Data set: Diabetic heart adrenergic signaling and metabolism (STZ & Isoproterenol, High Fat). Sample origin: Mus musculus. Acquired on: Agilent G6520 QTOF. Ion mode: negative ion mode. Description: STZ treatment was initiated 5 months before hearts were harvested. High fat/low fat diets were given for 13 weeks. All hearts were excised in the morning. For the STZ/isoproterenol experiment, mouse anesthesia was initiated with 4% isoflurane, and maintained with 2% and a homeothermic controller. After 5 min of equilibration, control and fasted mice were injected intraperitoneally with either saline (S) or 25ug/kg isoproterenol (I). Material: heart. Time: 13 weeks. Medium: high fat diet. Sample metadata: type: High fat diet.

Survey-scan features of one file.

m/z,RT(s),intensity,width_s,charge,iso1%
848.482,161,3.6e3,21,-,-
498.921,161,9.1e2,5,-,-
191.068,162,1.6e3,12,-,-
635.192,162,1.5e3,8,-,-
159.099,162,1.4e3,18,-,-
411.101,162,8.4e2,11,-,-
302.059,163,2.3e3,31,-,-
289.054,163,1.4e3,31,-,-
303.023,163,1.2e3,9,-,-
313.096,163,8.5e2,13,-,-
592.853,163,8.4e2,62,-,-
849.483,164,2.2e3,20,1,81
112.047,165,3.3e3,23,-,-
514.284,165,2.0e3,12,1,44
303.014,165,1.7e3,17,-,-
538.284,165,9.5e2,12,-,-
258.917,165,9.1e2,8,-,-
465.117,166,1.2e3,14,-,-
283.100,166,1.0e3,10,-,-
301.014,167,3.5e3,18,-,-
265.038,167,2.4e3,21,-,-
152.032,167,1.7e3,32,-,-
223.079,167,1.5e3,11,-,-
168.978,167,1.2e3,19,-,-
200.052,169,3.3e3,30,-,-
584.338,169,2.2e3,5,-,-
172.955,169,2.1e3,82,-,-
322.988,169,1.7e3,14,-,-
793.543,170,3.2e3,37,-,-
1034.586,170,9.0e2,22,1,73
746.500,170,8.1e2,12,-,-
495.109,171,2.8e3,16,1,30
583.359,171,1.3e3,15,-,-
304.056,171,1.1e3,26,-,-
601.218,171,9.6e2,8,-,-
494.315,172,2.1e3,18,-,-
401.094,172,1.8e3,23,-,-
465.328,172,1.3e3,8,-,-
817.606,172,1.2e3,15,-,-
451.317,172,1.0e3,5,-,-
